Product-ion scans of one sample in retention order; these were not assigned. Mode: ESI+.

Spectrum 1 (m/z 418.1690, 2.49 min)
abundant: 250.1080 | less abundant: 400.1389 262.1075 205.0496 | low abundance: 251.1113 327.0863 355.0808 139.0405 274.1078 401.1424

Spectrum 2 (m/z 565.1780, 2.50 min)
abundant: 529.1343 547.1450 511.1239 469.1134 397.0921 457.1118 445.1116 499.1241 427.1024 481.1132

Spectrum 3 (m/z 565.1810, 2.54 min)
abundant: 427.1032 409.0924 511.1248 529.1353 | less abundant: 547.1453 481.1136 499.1246 428.1068 379.0821 512.1279

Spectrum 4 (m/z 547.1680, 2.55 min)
abundant: 511.1242 427.1013 529.1353 481.1116 409.0901 499.1255 | less abundant: 379.0822 428.1074 530.1346 512.1277

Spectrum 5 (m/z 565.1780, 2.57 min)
abundant: 427.1033 511.1244 409.0922 529.1347 547.1452 | less abundant: 481.1139 499.1246 379.0820 469.1133 397.0921

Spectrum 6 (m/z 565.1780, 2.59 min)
abundant: 529.1340 511.1242 427.1021 547.1451 409.0924 469.1132 499.1246 445.1119 481.1130 397.0914

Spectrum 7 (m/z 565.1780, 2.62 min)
abundant: 529.1338 457.1127 547.1447 469.1139 511.1237 397.0920 409.0924 445.1127 427.1029 481.1129

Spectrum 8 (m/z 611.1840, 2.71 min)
abundant: 414.1650 | less abundant: 303.0511 414.6671 139.0406 433.1366 287.0538 317.0697 415.1690 | low abundance: 348.1432 175.1067

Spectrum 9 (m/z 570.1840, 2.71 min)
abundant: 250.1079 | less abundant: 262.1078 400.1391 | low abundance: 251.1121 205.0498 263.1115 401.1418 238.1073

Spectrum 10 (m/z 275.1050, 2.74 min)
abundant: 139.0402 125.0241 | less abundant: 149.0605 107.0503 193.9308 | low abundance: 191.0712 201.0547 217.0500 140.0432 259.0600

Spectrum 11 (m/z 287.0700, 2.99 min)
abundant: 139.0401 | less abundant: 121.0293 153.0190 163.0404 | low abundance: 205.0476 231.0656 123.0448 151.0414 140.0406 241.0502

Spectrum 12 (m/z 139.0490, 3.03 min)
abundant: 98.9850 98.9624 102.0140 | less abundant: 111.0452 100.9573 121.0286 | low abundance: 93.0346 110.0728 80.9750 83.0479

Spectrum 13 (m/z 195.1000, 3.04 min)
abundant: 179.1078 138.0671 | less abundant: 135.1182 113.9649 133.1024 161.0977 107.0867 | low abundance: 72.9377 180.1116 177.1662

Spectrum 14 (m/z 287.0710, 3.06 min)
abundant: 139.0399 231.0661 | less abundant: 205.0491 163.0396 | low abundance: 151.0418 179.0703 227.1074 261.0757 206.9382 273.0741

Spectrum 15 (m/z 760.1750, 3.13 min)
abundant: 742.1390 592.1086 | less abundant: 743.1446 139.0391 591.1174 422.0852 574.0990 593.1104 | low abundance: 575.1034 153.0186

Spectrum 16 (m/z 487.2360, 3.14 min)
abundant: 303.0500 | less abundant: 147.0446 153.0193 311.1174 309.1118 137.0631 363.0260 304.0536 | low abundance: 401.1291 139.0403

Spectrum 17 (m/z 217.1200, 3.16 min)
abundant: 155.0714 173.0819 111.0450 | low abundance: 156.0745 101.0604 199.0967 83.0496 174.0854 127.0767 89.0604

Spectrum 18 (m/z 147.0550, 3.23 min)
abundant: 119.0499 | less abundant: 91.0550 | low abundance: 120.0526 105.9548 123.0449 119.0850 131.0504 112.9598 92.0582

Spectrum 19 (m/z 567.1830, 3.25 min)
abundant: 397.1389 | less abundant: 247.1079 398.1428 522.1025 429.1288 | low abundance: 250.1062 262.1063 352.0817 415.1480 248.1083

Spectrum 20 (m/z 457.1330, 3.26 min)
abundant: 123.0449 139.0399 167.0348 | less abundant: 151.0399 273.0760 | low abundance: 124.0481 140.0432 168.0376 291.0884 161.0969

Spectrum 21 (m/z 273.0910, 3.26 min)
abundant: 139.0397 123.0449 193.9318 | less abundant: 153.0193 149.0602 175.9227 175.1091 107.0487 152.9044 191.0712

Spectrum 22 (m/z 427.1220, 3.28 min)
abundant: 107.0500 139.0399 | less abundant: 153.0191 275.0924 | low abundance: 257.0813 108.0534 149.0610 140.0433 151.0393 276.0948

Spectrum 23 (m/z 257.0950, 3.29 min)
abundant: 219.1002 | less abundant: 136.9319 107.0494 | low abundance: 220.1033 255.0655 154.9430 198.0816 163.0393 139.0383 108.0529

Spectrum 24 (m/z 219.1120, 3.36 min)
abundant: 136.9319 177.0904 | less abundant: 178.1195 175.0729 189.0942 119.0492 | low abundance: 134.9579 118.9211 201.0881 178.0964

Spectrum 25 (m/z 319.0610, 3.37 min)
abundant: 167.0350 | less abundant: 123.0457 163.0742 165.0925 274.0852 165.0550 279.0362 | low abundance: 153.0175 167.9862 168.0387

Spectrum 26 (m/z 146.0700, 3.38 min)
abundant: 118.0658 | less abundant: 119.0499 91.0548 | low abundance: 119.0697 103.9558 105.9552

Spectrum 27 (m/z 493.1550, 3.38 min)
abundant: 331.0817 | less abundant: 332.0861 139.0404 | low abundance: 147.0438 163.0387 153.0175 289.0735 333.0891

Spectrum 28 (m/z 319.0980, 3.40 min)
abundant: 167.0352 | less abundant: 147.0467 165.0551 | low abundance: 123.0460 168.0386 197.0441 179.0368 153.0188 163.0393

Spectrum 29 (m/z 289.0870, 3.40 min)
abundant: 139.0397 | less abundant: 163.0401 205.0497 | low abundance: 165.0892 123.0451 271.0609 247.0625 140.0408 151.0406 250.8820

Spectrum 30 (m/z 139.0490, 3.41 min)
abundant: 98.9859 98.9622 | less abundant: 100.9582 102.0141 | low abundance: 80.9744 121.0271 111.0451 97.9715 65.0384 110.0706

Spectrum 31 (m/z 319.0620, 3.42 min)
abundant: 131.0514 147.0462 167.0332 | less abundant: 163.0354 163.0747 139.0399 233.0126 123.0448 151.0394 | low abundance: 153.0170

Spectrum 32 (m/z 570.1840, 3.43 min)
abundant: 250.1077 262.1080 | less abundant: 400.1390 251.1110 | low abundance: 205.0488 263.1103 401.1460 238.1089 355.0825 139.0380

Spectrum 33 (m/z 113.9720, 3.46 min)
abundant: 72.9378 77.0391 91.0518 | less abundant: 59.0720 113.9722 90.0443 85.0471 | low abundance: 71.9525 74.0986 97.0672

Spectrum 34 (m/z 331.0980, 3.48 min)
abundant: 250.8806 | less abundant: 257.0435 232.8688 139.0401 271.0580 315.0519 316.0590 317.0627 153.0196 | low abundance: 158.0842

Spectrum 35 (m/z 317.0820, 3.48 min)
abundant: 257.0449 289.0716 229.0488 | less abundant: 163.0724 163.0396 225.1104 136.9315 258.0487 261.0752 139.0385

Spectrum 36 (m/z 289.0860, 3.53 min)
abundant: 139.0399 | less abundant: 163.0362 249.0448 123.0451 206.9380 250.8830 | low abundance: 205.0513 231.0636 229.0520 147.0485

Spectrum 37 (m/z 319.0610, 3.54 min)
abundant: 139.0387 151.0374 283.1270 | less abundant: 284.1338 163.0729 153.0188 217.0861 181.0539 283.1398 245.0480

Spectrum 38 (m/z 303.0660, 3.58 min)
abundant: 285.0396 | less abundant: 139.0398 286.0429 | low abundance: 257.0439 247.0609 229.0539 151.0394 287.0497 149.0250 243.1085

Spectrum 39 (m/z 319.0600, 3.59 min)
abundant: 167.0349 | less abundant: 165.0564 247.0614 123.0432 147.0446 | low abundance: 259.0780 275.0587 233.0496 250.0702 163.0706

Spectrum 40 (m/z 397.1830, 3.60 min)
abundant: 273.1123 137.0603 | less abundant: 354.1460 351.1230 379.1536 243.1016 274.1154 | low abundance: 213.0915 349.1433 335.1268

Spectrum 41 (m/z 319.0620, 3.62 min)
abundant: 259.0816 | less abundant: 151.0394 167.0330 153.0194 239.0500 139.0413 147.0443 165.0525 283.1294 225.1113

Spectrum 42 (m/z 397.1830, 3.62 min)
abundant: 273.1117 354.1455 | less abundant: 137.0597 351.1233 379.1538 243.1003 274.1163 355.1439 | low abundance: 349.1452 213.0923

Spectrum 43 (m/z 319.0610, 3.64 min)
abundant: 259.0791 | less abundant: 153.0167 163.0740 305.1699 302.1068 225.1081 163.0412 291.0999 139.0392 151.0412

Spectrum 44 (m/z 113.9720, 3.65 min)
abundant: 72.9365 77.0383 58.0602 59.0719 | less abundant: 89.0378 71.0709 85.0318 69.0667 74.0967 65.0396

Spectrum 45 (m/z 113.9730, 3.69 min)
abundant: 77.0367 | less abundant: 59.0747 72.9363 89.0373 75.0092 91.0544 65.0387 | low abundance: 90.0438 97.9525 92.9987

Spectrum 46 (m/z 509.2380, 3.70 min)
abundant: 207.1016 | less abundant: 137.0600 189.0904 311.1298 297.1135 153.0215 195.1026 337.1435 479.2029 355.1532

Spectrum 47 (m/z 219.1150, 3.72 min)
abundant: 136.9322 189.0906 | less abundant: 174.0692 201.0923 131.0872 159.0815 190.0961 135.1184 119.0501 163.0397

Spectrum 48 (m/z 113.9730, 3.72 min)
abundant: 77.0387 | less abundant: 72.9377 58.0647 72.0298 85.0283 59.0696 91.9973 | low abundance: 89.0375 90.0333 98.9846

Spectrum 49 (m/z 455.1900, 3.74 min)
abundant: 289.0709 139.0398 | less abundant: 290.0739 | low abundance: 153.0189 121.1013 163.0397 151.0401 231.1023 140.0437 205.0504

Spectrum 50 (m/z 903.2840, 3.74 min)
abundant: 309.0974 | less abundant: 287.0552 147.0456 145.0502 310.0999 | low abundance: 291.0869 85.0289 455.1545 163.0611 288.0571

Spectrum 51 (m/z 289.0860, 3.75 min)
abundant: 139.0391 | less abundant: 205.0505 163.0388 | low abundance: 249.0483 179.0711 123.0443 147.0453 140.0442 250.8814 260.0844

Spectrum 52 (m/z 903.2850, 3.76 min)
abundant: 309.0976 | less abundant: 287.0553 147.0452 145.0503 310.1002 291.0882 | low abundance: 288.0594 163.0613 455.1566 85.0286

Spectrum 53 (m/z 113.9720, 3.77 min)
abundant: 77.0391 58.0639 59.0732 | less abundant: 98.9843 72.9398 69.0462 70.9438 98.0698 73.9317 89.0380

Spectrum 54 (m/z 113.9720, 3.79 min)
abundant: 77.0386 | less abundant: 72.9365 98.9812 106.0308 59.0675 59.0746 | low abundance: 91.0554 103.8652 76.0316 103.0556

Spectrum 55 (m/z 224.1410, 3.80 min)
abundant: 165.0553 | less abundant: 93.0708 121.0662 | low abundance: 97.9692 141.9607 166.0597 101.9499 79.0543 119.0500 163.0746

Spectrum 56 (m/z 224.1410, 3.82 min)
abundant: 165.0552 | less abundant: 93.0702 121.0656 97.9697 | low abundance: 101.9506 141.9594 166.0587 119.0509 79.0545 58.0659

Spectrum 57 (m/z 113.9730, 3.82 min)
abundant: 72.9391 77.0384 | less abundant: 65.0326 89.0388 98.9828 75.0114 59.0732 74.0980 | low abundance: 74.9402 51.9698

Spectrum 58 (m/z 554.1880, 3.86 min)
abundant: 250.1076 262.1077 | less abundant: 384.1445 251.1121 | low abundance: 205.0509 263.1084 339.0879 385.1482 238.1109 311.0912

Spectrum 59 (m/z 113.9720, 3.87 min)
abundant: 72.9383 77.0391 | less abundant: 98.9830 57.0471 75.0257 | low abundance: 59.0659 100.9912 74.0934 58.0628 89.0388

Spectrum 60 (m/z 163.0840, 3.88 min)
abundant: 124.9572 | less abundant: 84.9609 55.0298 109.0530 | low abundance: 125.9595 82.0405 145.0315 122.9652 83.9315 142.9672

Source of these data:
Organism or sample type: Camellia sinensis
Sample: material: green tea
Data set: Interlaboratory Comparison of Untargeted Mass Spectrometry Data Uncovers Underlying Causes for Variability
